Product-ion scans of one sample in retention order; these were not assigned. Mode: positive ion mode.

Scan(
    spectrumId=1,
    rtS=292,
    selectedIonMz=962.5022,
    mz=[181.0144, 279.0356, 299.0743, 331.0981, 415.1175, 427.1159, 445.1352, 479.1387, 489.1142, 501.2305, 507.1336, 508.1278, 525.1289, 962.5020],
    RelativeIntensity=[7, 8, 9, 22, 7, 15, 54, 9, 14, 8, 100, 8, 10, 19]
)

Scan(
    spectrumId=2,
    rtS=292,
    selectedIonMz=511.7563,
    mz=[95.0861, 165.1303, 193.0400, 207.0385, 246.0379, 279.0405, 425.0969, 481.0865, 491.2400, 491.7448, 500.2464, 500.7452, 501.2527, 501.7493],
    RelativeIntensity=[8, 4, 4, 7, 4, 11, 5, 18, 13, 5, 100, 54, 18, 9]
)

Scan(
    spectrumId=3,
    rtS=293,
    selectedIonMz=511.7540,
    mz=[80.0531, 95.0859, 109.0999, 171.0063, 297.0601, 335.0312, 426.3657, 481.0914, 491.2425, 491.7391, 500.2429, 500.7488, 500.9077, 501.2488],
    RelativeIntensity=[7, 7, 8, 6, 6, 16, 6, 13, 10, 6, 100, 43, 7, 14]
)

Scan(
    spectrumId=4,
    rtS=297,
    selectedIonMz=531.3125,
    mz=[85.0277, 141.0934, 143.0851, 144.1024, 175.1130, 206.1036, 309.2043, 319.6884, 359.6968, 445.1331, 462.9300, 473.1107, 504.2584, 531.3112],
    RelativeIntensity=[7, 6, 5, 6, 5, 5, 9, 5, 6, 6, 6, 6, 6, 100]
)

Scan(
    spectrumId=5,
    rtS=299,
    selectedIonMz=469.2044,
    mz=[119.0841, 131.0880, 147.1186, 217.1118, 309.2149, 361.9997, 363.1874, 372.7406, 409.1823, 431.3095, 437.7028, 445.1917, 449.1715, 469.2071],
    RelativeIntensity=[22, 13, 14, 15, 14, 11, 11, 15, 16, 13, 13, 11, 13, 100]
)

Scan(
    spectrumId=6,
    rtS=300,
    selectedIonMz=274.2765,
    mz=[76.9720, 93.0696, 118.0811, 133.0299, 135.1135, 177.0884, 191.0403, 210.0966, 233.0073, 238.8907, 256.2679, 274.2742],
    RelativeIntensity=[9, 8, 8, 6, 8, 6, 6, 6, 8, 5, 23, 100]
)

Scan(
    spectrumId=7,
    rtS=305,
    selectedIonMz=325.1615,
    mz=[89.0517, 121.1027, 174.9931, 184.1314, 214.0408, 223.1366, 265.1330, 281.2104, 307.2350, 315.0418, 323.1020, 323.1563, 323.2779, 325.1649],
    RelativeIntensity=[4, 5, 11, 6, 12, 7, 14, 6, 6, 6, 5, 5, 6, 100]
)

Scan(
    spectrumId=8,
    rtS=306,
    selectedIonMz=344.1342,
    mz=[95.0885, 102.0953, 125.0927, 137.1368, 171.0134, 174.0476, 182.1679, 235.2143, 251.2004, 325.2585, 325.6659, 327.0845, 342.2442, 344.1330],
    RelativeIntensity=[53, 53, 42, 34, 44, 42, 39, 59, 80, 75, 45, 36, 44, 100]
)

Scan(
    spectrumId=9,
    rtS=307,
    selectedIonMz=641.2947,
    mz=[85.0297, 120.0533, 193.1240, 284.1603, 323.2796, 325.1241, 343.1327, 344.1337, 345.1254, 361.1406, 504.3262, 504.6975, 526.2202, 641.2936],
    RelativeIntensity=[7, 7, 7, 8, 8, 8, 100, 27, 9, 10, 8, 11, 8, 9]
)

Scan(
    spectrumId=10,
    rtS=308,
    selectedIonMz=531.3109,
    mz=[81.0691, 83.0856, 85.0299, 87.0429, 129.0720, 144.1028, 228.1311, 229.1562, 233.1523, 309.2020, 373.1346, 433.6879, 511.3514, 531.3087],
    RelativeIntensity=[7, 7, 8, 7, 8, 14, 7, 7, 7, 12, 9, 9, 13, 100]
)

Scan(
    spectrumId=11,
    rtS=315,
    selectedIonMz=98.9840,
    mz=[78.9946, 87.0044, 98.9839],
    RelativeIntensity=[4, 6, 100]
)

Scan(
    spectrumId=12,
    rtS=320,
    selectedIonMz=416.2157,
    mz=[103.0500, 119.0859, 120.0879, 129.0539, 135.0798, 391.1475],
    RelativeIntensity=[5, 100, 17, 5, 17, 4]
)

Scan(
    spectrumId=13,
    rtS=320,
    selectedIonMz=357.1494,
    mz=[90.9783, 95.0838, 125.0954, 127.0359, 171.0112, 177.1240, 179.1736, 225.1873, 269.1910, 297.2108, 314.1947, 316.1942, 333.1851, 357.1478],
    RelativeIntensity=[8, 8, 10, 7, 8, 8, 7, 8, 8, 7, 15, 10, 10, 100]
)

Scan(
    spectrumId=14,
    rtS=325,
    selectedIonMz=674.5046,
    mz=[117.0902, 196.0747, 233.1758, 329.2431, 337.2068, 357.1496, 358.1559, 359.1443, 541.9021, 657.4683, 658.4908, 658.5355, 672.2719, 674.5115],
    RelativeIntensity=[29, 16, 21, 28, 20, 34, 30, 53, 17, 21, 20, 17, 23, 100]
)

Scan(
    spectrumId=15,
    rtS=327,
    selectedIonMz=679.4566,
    mz=[103.1252, 118.0919, 253.2127, 335.1655, 340.0071, 353.1862, 357.1411, 371.1828, 529.0909, 574.2135, 676.3191, 676.4754, 677.8746, 679.4621],
    RelativeIntensity=[4, 6, 3, 11, 3, 7, 3, 3, 3, 3, 3, 5, 4, 100]
)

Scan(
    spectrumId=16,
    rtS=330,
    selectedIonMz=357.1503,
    mz=[106.0706, 157.0258, 189.0907, 195.1020, 203.0726, 207.1676, 229.1141, 235.1740, 315.1985, 323.2412, 338.2140, 340.2271, 355.2450, 357.1485],
    RelativeIntensity=[5, 6, 4, 4, 5, 5, 4, 4, 4, 4, 7, 4, 5, 100]
)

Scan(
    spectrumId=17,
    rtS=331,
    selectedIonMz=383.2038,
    mz=[81.0710, 97.1032, 119.0899, 167.0935, 182.0154, 185.1149, 207.1363, 213.1668, 219.8717, 283.0040, 288.3103, 323.1828, 381.2382, 383.2066],
    RelativeIntensity=[14, 7, 7, 7, 6, 8, 9, 8, 8, 6, 8, 7, 6, 100]
)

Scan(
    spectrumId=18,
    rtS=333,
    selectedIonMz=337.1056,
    mz=[83.0461, 143.0889, 147.0769, 220.0893, 227.1828, 277.1743, 277.2130, 279.1569, 337.1073],
    RelativeIntensity=[8, 13, 7, 9, 8, 7, 6, 7, 100]
)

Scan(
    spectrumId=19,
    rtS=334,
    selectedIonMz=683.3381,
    mz=[95.0510, 146.0901, 159.1271, 219.0008, 357.1523, 358.1479, 359.1580, 369.3436, 371.1687, 423.1640, 441.2431, 444.3642, 462.8440, 681.3343],
    RelativeIntensity=[12, 8, 13, 9, 100, 14, 12, 8, 71, 8, 9, 13, 12, 10]
)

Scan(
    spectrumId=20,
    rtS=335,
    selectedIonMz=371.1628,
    mz=[85.0280, 135.1159, 142.0018, 152.0083, 203.1844, 267.1679, 267.7486, 338.2403, 338.6618, 346.2242, 354.3182, 362.4479, 369.2873, 371.1624],
    RelativeIntensity=[6, 5, 9, 7, 6, 8, 5, 6, 7, 6, 6, 6, 6, 100]
)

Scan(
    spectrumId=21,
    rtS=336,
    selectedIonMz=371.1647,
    mz=[89.0571, 109.0676, 112.0855, 200.1399, 209.1537, 250.2376, 252.2056, 305.7907, 332.0809, 344.0560, 347.2148, 355.3049, 369.2728, 371.1631],
    RelativeIntensity=[7, 7, 8, 8, 7, 7, 7, 10, 7, 8, 8, 6, 11, 100]
)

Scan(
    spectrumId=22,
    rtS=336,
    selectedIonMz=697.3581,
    mz=[117.0574, 177.1081, 349.2025, 357.1480, 371.1667, 372.1658, 373.1658, 383.1501, 548.8159, 641.3127, 642.0294, 693.4528, 694.8588, 695.2109],
    RelativeIntensity=[8, 9, 9, 21, 100, 36, 13, 8, 9, 10, 8, 9, 11, 9]
)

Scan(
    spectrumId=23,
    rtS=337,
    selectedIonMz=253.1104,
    mz=[123.0812, 139.0644, 142.1351, 143.1377, 153.0219, 155.0187, 156.0219, 170.0493, 177.1007, 178.0173, 178.0983, 184.1495, 195.0445, 253.1129],
    RelativeIntensity=[11, 11, 19, 18, 71, 24, 12, 100, 67, 18, 21, 20, 15, 63]
)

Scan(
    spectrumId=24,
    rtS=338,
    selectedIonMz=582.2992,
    mz=[133.0856, 145.0993, 201.1646, 213.1506, 259.0522, 283.1627, 343.1909, 461.2424, 463.2263, 502.2847, 521.2729, 522.2823, 523.2657, 582.2930],
    RelativeIntensity=[22, 31, 25, 19, 18, 30, 33, 25, 25, 23, 72, 31, 55, 100]
)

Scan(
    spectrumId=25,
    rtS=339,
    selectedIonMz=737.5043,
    mz=[118.0974, 176.1514, 184.0767, 207.0252, 377.1291, 414.2259, 423.1544, 441.2691, 498.8313, 679.2847, 681.3357, 717.3224, 735.4921, 737.5062],
    RelativeIntensity=[3, 3, 4, 3, 3, 3, 3, 4, 4, 3, 3, 5, 3, 100]
)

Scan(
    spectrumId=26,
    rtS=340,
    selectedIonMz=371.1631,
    mz=[91.0537, 97.1045, 109.1039, 163.0058, 194.9256, 235.2023, 268.2665, 328.1964, 328.2191, 345.2134, 346.2093, 352.2898, 369.2286, 371.1631],
    RelativeIntensity=[4, 5, 4, 4, 4, 3, 5, 4, 6, 5, 6, 5, 11, 100]
)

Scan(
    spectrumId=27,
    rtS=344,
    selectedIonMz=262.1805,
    mz=[96.9572, 133.0960, 163.0189, 174.0828, 201.1227, 214.1213, 216.1011, 219.0833, 220.8764, 229.1485, 230.1516, 244.1710, 245.1710, 262.1769],
    RelativeIntensity=[4, 5, 4, 4, 5, 7, 4, 5, 3, 17, 4, 59, 14, 100]
)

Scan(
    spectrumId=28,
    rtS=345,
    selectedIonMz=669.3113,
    mz=[124.0849, 133.0878, 188.1504, 367.2278, 427.2329, 429.2258, 487.2682, 489.2539, 549.2592, 607.3094, 609.2844, 610.3045, 667.3276, 669.3131],
    RelativeIntensity=[8, 10, 8, 7, 10, 20, 14, 11, 18, 28, 20, 19, 66, 100]
)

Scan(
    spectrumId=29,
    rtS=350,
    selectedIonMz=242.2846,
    mz=[205.1154, 242.2847],
    RelativeIntensity=[10, 100]
)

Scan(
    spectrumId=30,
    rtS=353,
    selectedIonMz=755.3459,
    mz=[133.0856, 454.2651, 515.2613, 573.3146, 574.3069, 635.3103, 636.3123, 693.3484, 695.3317, 695.3790, 696.3402, 753.3702, 753.4890, 755.3448],
    RelativeIntensity=[14, 12, 17, 14, 10, 10, 10, 14, 27, 12, 16, 100, 19, 78]
)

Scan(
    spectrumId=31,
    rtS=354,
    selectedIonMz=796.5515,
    mz=[157.0994, 165.0874, 189.1219, 239.0586, 311.3277, 332.1833, 371.1623, 378.1361, 397.1785, 437.2561, 453.2577, 781.4371, 794.4714, 796.5513],
    RelativeIntensity=[5, 5, 16, 5, 7, 5, 7, 4, 6, 5, 5, 5, 6, 100]
)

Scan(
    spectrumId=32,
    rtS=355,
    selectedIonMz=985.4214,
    mz=[117.0710, 133.0970, 284.1745, 315.1536, 464.2751, 570.6989, 644.0174, 807.3468, 923.4117, 925.4144, 926.3792, 982.4904, 983.4506, 985.4315],
    RelativeIntensity=[13, 18, 11, 12, 12, 13, 24, 11, 16, 19, 21, 12, 36, 100]
)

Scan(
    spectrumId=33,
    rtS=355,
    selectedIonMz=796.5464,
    mz=[117.0912, 133.0885, 167.1755, 221.1393, 313.2690, 371.1641, 385.1796, 553.3209, 601.7946, 626.3179, 750.4625, 782.5762, 792.6093, 796.5463],
    RelativeIntensity=[4, 4, 3, 3, 5, 3, 3, 3, 3, 3, 3, 4, 3, 100]
)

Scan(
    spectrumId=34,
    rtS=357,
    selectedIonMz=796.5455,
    mz=[113.0954, 170.0923, 237.1846, 251.1894, 373.2100, 439.2360, 447.2442, 627.0729, 738.3716, 792.6039, 793.4232, 793.4937, 793.5753, 796.5462],
    RelativeIntensity=[3, 3, 3, 4, 4, 3, 4, 3, 4, 4, 3, 3, 5, 100]
)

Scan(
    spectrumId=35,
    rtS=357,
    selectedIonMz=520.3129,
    mz=[95.0840, 119.0874, 133.1012, 203.1788, 263.2158, 264.2008, 323.2256, 345.2087, 383.2427, 384.2494, 441.2854, 443.2620, 444.2638, 454.1712],
    RelativeIntensity=[37, 24, 25, 100, 24, 27, 76, 25, 74, 39, 36, 95, 58, 23]
)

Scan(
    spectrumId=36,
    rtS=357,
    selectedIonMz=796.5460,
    mz=[221.1451, 251.9847, 367.1346, 433.1806, 450.7507, 511.1612, 556.2891, 770.8879, 792.5640, 792.8033, 793.4393, 793.5498, 793.6154, 796.5524],
    RelativeIntensity=[6, 4, 4, 4, 4, 4, 4, 4, 7, 4, 4, 12, 5, 100]
)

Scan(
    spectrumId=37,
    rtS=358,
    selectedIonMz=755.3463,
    mz=[119.0865, 253.2016, 254.1967, 395.2157, 635.2995, 636.3049, 693.3450, 695.3254, 696.3262, 751.3901, 753.3746, 753.4968, 755.3486],
    RelativeIntensity=[6, 7, 7, 4, 10, 6, 4, 15, 5, 5, 13, 100, 59]
)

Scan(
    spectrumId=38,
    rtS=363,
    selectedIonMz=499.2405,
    mz=[238.1017, 276.1208, 338.1542, 339.1594, 379.1606, 380.2009, 381.2108, 406.1809, 407.1813, 415.1821, 433.1888, 451.2014, 497.2727, 499.2338],
    RelativeIntensity=[14, 10, 32, 12, 7, 100, 19, 23, 10, 12, 17, 9, 37, 51]
)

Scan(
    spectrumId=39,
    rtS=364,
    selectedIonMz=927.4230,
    mz=[131.0880, 363.2605, 566.3500, 573.4660, 627.3429, 649.7209, 747.3605, 748.4633, 769.5460, 807.3893, 846.4287, 867.3884, 925.4412, 927.4253],
    RelativeIntensity=[19, 9, 10, 12, 11, 10, 15, 11, 11, 10, 11, 10, 53, 100]
)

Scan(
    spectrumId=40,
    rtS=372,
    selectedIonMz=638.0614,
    mz=[89.0602, 113.0651, 121.0659, 124.0775, 133.0842, 144.0785, 166.0906, 177.1138, 221.1378, 279.8339, 575.3389, 636.0722, 636.4019, 638.0648],
    RelativeIntensity=[96, 22, 36, 20, 100, 29, 25, 33, 31, 24, 24, 28, 28, 75]
)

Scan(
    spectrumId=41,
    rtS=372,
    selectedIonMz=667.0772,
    mz=[80.0520, 85.0998, 89.0585, 124.0806, 133.0870, 166.0948, 177.1120, 188.1054, 221.1379, 291.2357, 407.2055, 661.3973, 665.4308, 667.0747],
    RelativeIntensity=[19, 30, 75, 41, 92, 22, 93, 31, 25, 20, 26, 23, 49, 100]
)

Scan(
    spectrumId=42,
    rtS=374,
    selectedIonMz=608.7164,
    mz=[89.0592, 121.0665, 133.0854, 144.0772, 177.1120, 221.1386, 247.2047, 291.2326, 407.2041, 451.2282, 603.3676, 606.7234, 607.0498, 608.7089],
    RelativeIntensity=[99, 39, 100, 30, 48, 37, 40, 38, 29, 33, 30, 31, 28, 85]
)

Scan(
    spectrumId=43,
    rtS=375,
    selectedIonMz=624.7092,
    mz=[540.0068, 622.0291, 623.0353, 624.7023],
    RelativeIntensity=[7, 100, 20, 11]
)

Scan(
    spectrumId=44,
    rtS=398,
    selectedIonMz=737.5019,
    mz=[87.0470, 124.0862, 177.1136, 184.0712, 199.1324, 210.1913, 259.1654, 557.3023, 619.3878, 677.3496, 733.5463, 735.4224, 735.4722, 737.5021],
    RelativeIntensity=[1, 1, 1, 2, 1, 1, 1, 1, 1, 1, 2, 1, 1, 100]
)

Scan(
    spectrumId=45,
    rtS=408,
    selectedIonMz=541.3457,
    mz=[89.0594, 97.0987, 133.0858, 177.1115, 210.1166, 221.1434, 232.1307, 399.2745, 530.3542, 530.8483, 538.8759, 539.3250, 539.3670, 541.3452],
    RelativeIntensity=[11, 4, 14, 8, 5, 5, 8, 6, 8, 5, 9, 4, 11, 100]
)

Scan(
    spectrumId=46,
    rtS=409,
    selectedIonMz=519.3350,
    mz=[89.0592, 117.0900, 133.0843, 177.1171, 188.1025, 210.1186, 301.2272, 377.2106, 417.2362, 508.3450, 508.8394, 516.8527, 517.3552, 519.3340],
    RelativeIntensity=[22, 6, 13, 11, 6, 8, 7, 7, 9, 14, 11, 7, 8, 100]
)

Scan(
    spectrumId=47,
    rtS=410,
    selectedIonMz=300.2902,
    mz=[81.0721, 83.0883, 85.0990, 97.1025, 99.1181, 151.1479, 167.1385, 240.2451, 244.0997, 258.2714, 282.2819, 283.2675, 284.2690, 300.2921],
    RelativeIntensity=[6, 7, 13, 4, 5, 4, 6, 5, 6, 4, 18, 24, 7, 100]
)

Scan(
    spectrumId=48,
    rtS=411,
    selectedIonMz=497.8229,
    mz=[89.0591, 133.0852, 166.0943, 177.1119, 210.1174, 254.1458, 333.1860, 395.2308, 435.2837, 436.2776, 486.8338, 495.2914, 496.2949, 497.8239],
    RelativeIntensity=[25, 28, 17, 12, 11, 8, 7, 12, 14, 12, 7, 93, 26, 100]
)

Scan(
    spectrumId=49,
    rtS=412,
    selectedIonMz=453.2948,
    mz=[80.0536, 89.0591, 133.0876, 144.0772, 146.0928, 166.0899, 177.1111, 188.1041, 221.1405, 232.1315, 254.1441, 351.1995, 442.3011, 453.2943],
    RelativeIntensity=[2, 11, 16, 7, 2, 3, 7, 4, 4, 3, 4, 7, 4, 100]
)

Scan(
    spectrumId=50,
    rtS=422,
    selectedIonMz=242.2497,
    mz=[85.1010, 99.1154, 192.9478, 202.8768, 242.2485],
    RelativeIntensity=[7, 5, 1, 2, 100]
)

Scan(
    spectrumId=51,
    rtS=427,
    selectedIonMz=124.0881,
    mz=[123.0941, 124.0410, 124.0869],
    RelativeIntensity=[12, 4, 100]
)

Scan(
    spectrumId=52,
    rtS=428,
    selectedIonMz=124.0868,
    mz=[83.0637, 124.0872],
    RelativeIntensity=[5, 100]
)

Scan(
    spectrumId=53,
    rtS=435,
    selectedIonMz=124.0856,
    mz=[81.0339, 83.0605, 124.0884],
    RelativeIntensity=[2, 2, 100]
)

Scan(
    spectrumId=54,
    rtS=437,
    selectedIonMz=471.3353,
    mz=[83.0761, 117.0911, 121.0692, 122.0988, 184.0205, 223.1914, 235.2333, 291.1221, 316.1837, 336.6832, 413.3217, 416.3614, 425.3280, 471.3305],
    RelativeIntensity=[3, 6, 3, 3, 3, 4, 3, 3, 4, 4, 7, 3, 3, 100]
)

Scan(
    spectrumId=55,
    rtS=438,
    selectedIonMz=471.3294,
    mz=[125.1295, 135.1096, 156.0160, 177.1162, 231.1710, 298.2465, 355.2803, 380.4373, 388.1763, 407.8547, 413.3239, 419.2427, 468.3193, 471.3291],
    RelativeIntensity=[1, 1, 1, 1, 1, 1, 1, 1, 1, 1, 3, 1, 1, 100]
)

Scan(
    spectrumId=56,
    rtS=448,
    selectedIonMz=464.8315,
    mz=[85.1013, 89.0576, 133.0872, 135.1025, 155.0942, 165.0920, 166.0920, 177.1129, 205.0999, 210.1164, 351.1972, 456.3186, 456.8156, 457.3174],
    RelativeIntensity=[22, 54, 51, 24, 22, 23, 47, 93, 28, 26, 100, 43, 23, 23]
)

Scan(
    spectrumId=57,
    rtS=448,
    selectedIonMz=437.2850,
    mz=[98.9844, 134.0868, 152.0668, 159.9883, 166.1308, 239.1545, 283.2647, 368.7550, 371.6817, 377.2127, 377.2625, 435.3135, 435.3557, 437.2847],
    RelativeIntensity=[51, 4, 6, 4, 6, 4, 6, 6, 5, 5, 21, 5, 6, 100]
)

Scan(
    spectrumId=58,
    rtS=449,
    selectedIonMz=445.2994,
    mz=[80.0536, 83.0880, 89.0612, 103.0700, 133.0836, 155.0981, 166.0898, 177.1116, 221.1407, 243.1484, 283.2617, 383.2645, 443.3303, 445.2959],
    RelativeIntensity=[3, 4, 17, 5, 15, 7, 3, 12, 3, 3, 4, 3, 8, 100]
)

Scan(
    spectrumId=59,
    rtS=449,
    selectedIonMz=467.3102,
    mz=[89.0608, 117.0920, 118.0625, 144.0800, 159.0917, 170.0597, 175.0981, 188.0717, 188.1046, 189.0744, 205.0978, 210.1139, 456.3204, 467.3109],
    RelativeIntensity=[12, 9, 5, 6, 20, 7, 6, 38, 15, 8, 28, 6, 12, 100]
)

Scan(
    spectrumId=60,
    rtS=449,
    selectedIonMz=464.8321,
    mz=[87.0432, 89.0582, 98.9832, 133.0880, 157.1238, 177.1108, 188.0718, 199.1261, 209.1918, 232.1311, 351.2068, 427.3606, 456.3259, 463.3117],
    RelativeIntensity=[87, 89, 100, 83, 86, 75, 81, 84, 75, 81, 94, 67, 76, 70]
)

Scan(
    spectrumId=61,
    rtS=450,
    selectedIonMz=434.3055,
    mz=[98.9841, 123.1234, 133.0839, 144.0776, 166.0930, 172.9941, 209.1065, 219.1063, 267.1700, 317.2541, 329.2009, 355.3087, 373.3083, 393.2072],
    RelativeIntensity=[100, 6, 12, 6, 19, 9, 7, 8, 7, 8, 10, 8, 8, 7]
)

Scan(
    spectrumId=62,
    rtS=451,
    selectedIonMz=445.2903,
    mz=[89.0628, 107.0873, 109.1024, 151.1485, 180.1019, 197.1533, 232.1291, 243.1529, 249.1594, 268.1837, 328.3527, 368.2282, 443.2883, 443.3361],
    RelativeIntensity=[25, 58, 37, 19, 25, 20, 43, 27, 32, 25, 31, 30, 58, 100]
)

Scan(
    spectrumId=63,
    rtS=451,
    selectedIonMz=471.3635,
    mz=[87.0436, 116.0632, 118.0621, 146.0500, 171.0148, 188.0706, 189.0688, 205.0987, 224.1731, 322.3200, 468.5375, 468.8266, 469.3346, 471.3642],
    RelativeIntensity=[6, 6, 6, 6, 6, 18, 6, 15, 8, 8, 8, 8, 8, 100]
)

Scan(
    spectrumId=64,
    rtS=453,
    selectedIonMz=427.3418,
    mz=[77.0072, 232.1824, 235.0125, 248.1790, 302.8225, 305.1672, 309.2628, 324.3147, 364.9759, 366.3460, 366.9627, 397.2059, 425.2850, 427.3376],
    RelativeIntensity=[8, 12, 11, 7, 8, 9, 8, 7, 7, 8, 7, 8, 99, 100]
)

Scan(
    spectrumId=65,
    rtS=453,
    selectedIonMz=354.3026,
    mz=[77.0056, 101.0440, 117.0758, 122.0730, 123.1143, 128.1079, 131.0891, 147.0834, 313.2909, 315.2999, 331.3040, 332.3018, 333.2856, 349.3107],
    RelativeIntensity=[7, 8, 8, 7, 7, 7, 20, 11, 16, 7, 100, 14, 7, 7]
)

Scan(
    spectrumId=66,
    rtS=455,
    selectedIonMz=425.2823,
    mz=[83.0841, 133.0848, 135.1196, 151.1101, 172.1446, 292.7045, 312.9789, 346.1015, 355.0982, 374.0952, 405.3317, 407.3378, 419.3799, 425.2877],
    RelativeIntensity=[9, 8, 6, 6, 10, 11, 8, 7, 11, 10, 6, 7, 6, 100]
)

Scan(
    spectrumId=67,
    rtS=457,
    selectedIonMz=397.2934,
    mz=[85.0252, 91.0546, 179.1772, 183.1387, 188.1008, 198.0222, 296.2993, 327.3394, 335.8192, 380.3207, 395.7717, 397.2908],
    RelativeIntensity=[6, 5, 4, 4, 7, 3, 5, 4, 3, 3, 4, 100]
)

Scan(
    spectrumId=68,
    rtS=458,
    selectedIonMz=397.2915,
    mz=[240.0034, 245.0811, 270.2494, 337.2580, 356.2867, 367.2409, 397.2932],
    RelativeIntensity=[6, 3, 5, 5, 3, 4, 100]
)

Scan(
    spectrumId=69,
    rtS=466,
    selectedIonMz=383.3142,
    mz=[95.0842, 97.0636, 97.1031, 111.1160, 156.1404, 237.2204, 338.2925, 338.3417, 339.3564, 345.1361, 348.1292, 381.1839, 381.3105, 383.3153],
    RelativeIntensity=[7, 5, 3, 2, 3, 3, 3, 51, 8, 3, 3, 4, 5, 100]
)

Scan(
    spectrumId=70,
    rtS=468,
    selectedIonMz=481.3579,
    mz=[89.0600, 109.1011, 133.0878, 144.1042, 163.1045, 177.1148, 203.9305, 253.8502, 283.2619, 362.2705, 435.3661, 464.4307, 478.2616, 478.3534],
    RelativeIntensity=[60, 70, 79, 58, 58, 86, 60, 58, 100, 63, 58, 74, 81, 60]
)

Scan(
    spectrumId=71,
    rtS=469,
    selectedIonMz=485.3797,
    mz=[93.0727, 137.0143, 148.0742, 155.0949, 169.0707, 177.1124, 200.1938, 257.9276, 265.2759, 297.2849, 404.3319, 465.3239, 483.3354, 485.3816],
    RelativeIntensity=[8, 8, 7, 8, 7, 7, 7, 6, 6, 6, 7, 8, 20, 100]
)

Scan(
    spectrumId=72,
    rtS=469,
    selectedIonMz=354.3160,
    mz=[77.0042, 93.0351, 95.0146, 99.0626, 129.0758, 135.0863, 147.0876, 295.2830, 313.2907, 314.2913, 331.3006, 331.8977, 332.3054, 354.3182],
    RelativeIntensity=[11, 11, 9, 14, 11, 8, 12, 13, 23, 6, 100, 7, 17, 59]
)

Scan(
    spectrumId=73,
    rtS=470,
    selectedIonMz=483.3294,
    mz=[86.0612, 87.0456, 93.0730, 117.9797, 234.1549, 361.3070, 386.2911, 412.2335, 433.2098, 480.5259, 481.2570, 481.3452, 481.5571, 483.3305],
    RelativeIntensity=[11, 19, 12, 11, 13, 10, 18, 14, 14, 16, 19, 100, 14, 58]
)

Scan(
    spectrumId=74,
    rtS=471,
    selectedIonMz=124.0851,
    mz=[83.0608, 124.0866],
    RelativeIntensity=[6, 100]
)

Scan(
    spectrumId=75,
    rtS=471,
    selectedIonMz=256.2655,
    mz=[83.0884, 86.0966, 158.1568, 250.2692, 253.0814, 256.2654],
    RelativeIntensity=[7, 6, 5, 5, 6, 100]
)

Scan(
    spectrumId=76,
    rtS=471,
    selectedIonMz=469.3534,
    mz=[82.0706, 132.0854, 188.0729, 212.9384, 214.2559, 310.3137, 384.2908, 450.3654, 465.4066, 466.3278, 466.5353, 467.3990, 467.5428, 469.3477],
    RelativeIntensity=[6, 7, 9, 8, 7, 8, 8, 8, 8, 14, 100, 8, 49, 57]
)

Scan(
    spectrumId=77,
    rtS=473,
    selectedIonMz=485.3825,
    mz=[109.0954, 118.0861, 124.0840, 131.0881, 165.0958, 177.1100, 233.1729, 298.2224, 319.2826, 335.8428, 336.7256, 476.4369, 482.5675, 485.3774],
    RelativeIntensity=[5, 7, 6, 9, 6, 8, 5, 7, 5, 5, 7, 5, 7, 100]
)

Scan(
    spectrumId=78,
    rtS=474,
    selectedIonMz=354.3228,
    mz=[77.0035, 97.0441, 100.0581, 107.0557, 109.0957, 165.0999, 193.1195, 238.1397, 289.2507, 313.2915, 331.3041, 332.3079, 338.3439, 354.3210],
    RelativeIntensity=[20, 9, 8, 10, 9, 10, 10, 8, 14, 26, 100, 32, 11, 34]
)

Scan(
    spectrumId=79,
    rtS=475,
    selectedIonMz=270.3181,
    mz=[85.0994, 197.1098, 207.1810, 230.1453, 270.3145],
    RelativeIntensity=[11, 8, 6, 5, 100]
)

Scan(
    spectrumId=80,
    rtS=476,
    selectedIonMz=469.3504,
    mz=[191.1798, 259.1711, 285.1822, 287.1276, 287.2815, 345.2745, 349.3043, 419.9961, 466.2989, 466.5323, 467.3928, 467.4336, 467.5360, 469.3517],
    RelativeIntensity=[4, 4, 4, 4, 7, 4, 4, 4, 4, 42, 6, 4, 22, 100]
)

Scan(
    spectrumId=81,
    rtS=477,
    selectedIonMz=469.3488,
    mz=[141.1605, 155.0240, 177.1182, 247.2415, 273.2591, 289.2866, 311.2902, 332.0582, 347.6574, 348.9776, 466.5381, 467.3097, 467.5321, 469.3481],
    RelativeIntensity=[5, 6, 6, 5, 5, 15, 7, 5, 5, 6, 65, 6, 42, 100]
)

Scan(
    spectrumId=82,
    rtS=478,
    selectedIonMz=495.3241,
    mz=[83.0905, 98.9830, 133.0801, 284.8020, 311.2951, 312.2998, 313.3007, 435.3730, 463.2788, 479.4092, 484.3288, 492.5537, 493.4647, 495.3263],
    RelativeIntensity=[5, 5, 6, 4, 32, 14, 5, 5, 4, 5, 4, 4, 4, 100]
)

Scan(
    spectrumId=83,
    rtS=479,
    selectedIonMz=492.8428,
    mz=[85.1021, 99.0789, 102.0676, 119.0081, 133.0828, 215.0569, 242.2871, 267.1603, 286.8905, 311.2933, 312.3055, 364.2093, 414.3121, 491.3113],
    RelativeIntensity=[14, 16, 20, 22, 25, 15, 19, 16, 22, 100, 30, 15, 15, 16]
)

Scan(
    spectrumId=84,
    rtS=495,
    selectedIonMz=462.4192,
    mz=[98.9845, 133.0824, 137.1311, 141.1640, 177.1148, 267.2722, 293.1868, 297.7888, 299.0601, 311.2344, 311.2959, 312.3032, 363.1555, 460.3205],
    RelativeIntensity=[41, 7, 5, 6, 7, 6, 7, 6, 7, 6, 100, 6, 6, 7]
)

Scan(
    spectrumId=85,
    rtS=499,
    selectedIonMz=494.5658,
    mz=[89.0598, 97.1051, 98.9845, 123.1207, 234.2855, 242.2878, 265.1671, 303.2052, 406.2395, 436.4390, 478.3650, 481.2715, 492.4826, 494.5663],
    RelativeIntensity=[1, 2, 7, 1, 2, 3, 1, 1, 2, 2, 2, 1, 2, 100]
)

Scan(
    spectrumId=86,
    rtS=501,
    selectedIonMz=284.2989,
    mz=[89.0592, 95.0845, 96.0910, 238.1754, 260.8922, 265.2101, 284.2971],
    RelativeIntensity=[9, 6, 9, 11, 7, 5, 100]
)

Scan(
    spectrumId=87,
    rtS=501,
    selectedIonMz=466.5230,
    mz=[99.0862, 116.9878, 141.0967, 160.1207, 181.1074, 190.9034, 195.8569, 207.0316, 242.2793, 243.2326, 243.2946, 279.0677, 324.2816, 446.2475],
    RelativeIntensity=[87, 68, 58, 87, 74, 84, 60, 100, 100, 58, 76, 55, 84, 82]
)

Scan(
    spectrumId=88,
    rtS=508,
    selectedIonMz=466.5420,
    mz=[89.0476, 98.9836, 103.0781, 116.9920, 123.1185, 159.1348, 209.1379, 237.1401, 255.2337, 267.1678, 286.8174, 426.0854, 464.6967, 466.5353],
    RelativeIntensity=[4, 15, 4, 6, 4, 3, 3, 3, 3, 3, 3, 3, 3, 100]
)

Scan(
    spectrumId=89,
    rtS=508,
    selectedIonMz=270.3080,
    mz=[111.1224, 187.0189, 228.9687, 230.1439],
    RelativeIntensity=[100, 57, 57, 48]
)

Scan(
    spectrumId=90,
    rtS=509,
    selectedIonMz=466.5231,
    mz=[81.0680, 98.9839, 100.9918, 127.1459, 177.1115, 177.1297, 195.2107, 298.3043, 303.1587, 394.9340, 406.3192, 407.2411, 421.3667, 463.3766],
    RelativeIntensity=[17, 100, 18, 24, 13, 21, 15, 16, 18, 19, 23, 15, 14, 14]
)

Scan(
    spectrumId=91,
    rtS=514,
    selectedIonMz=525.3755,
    mz=[81.0303, 115.0662, 121.1004, 204.1557, 246.1952, 273.1815, 282.2995, 289.1650, 311.2929, 522.5591, 522.6016, 523.4831, 523.6050, 525.3770],
    RelativeIntensity=[5, 5, 4, 4, 4, 4, 4, 4, 5, 6, 30, 6, 10, 100]
)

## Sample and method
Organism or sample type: Homo sapiens
Mass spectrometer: maXis impact HD
Material: stool (fecal swab)
Extract: 90% ethanol-water
Method: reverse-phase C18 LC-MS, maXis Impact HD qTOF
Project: American Gut Phase 1 - Metabolomics
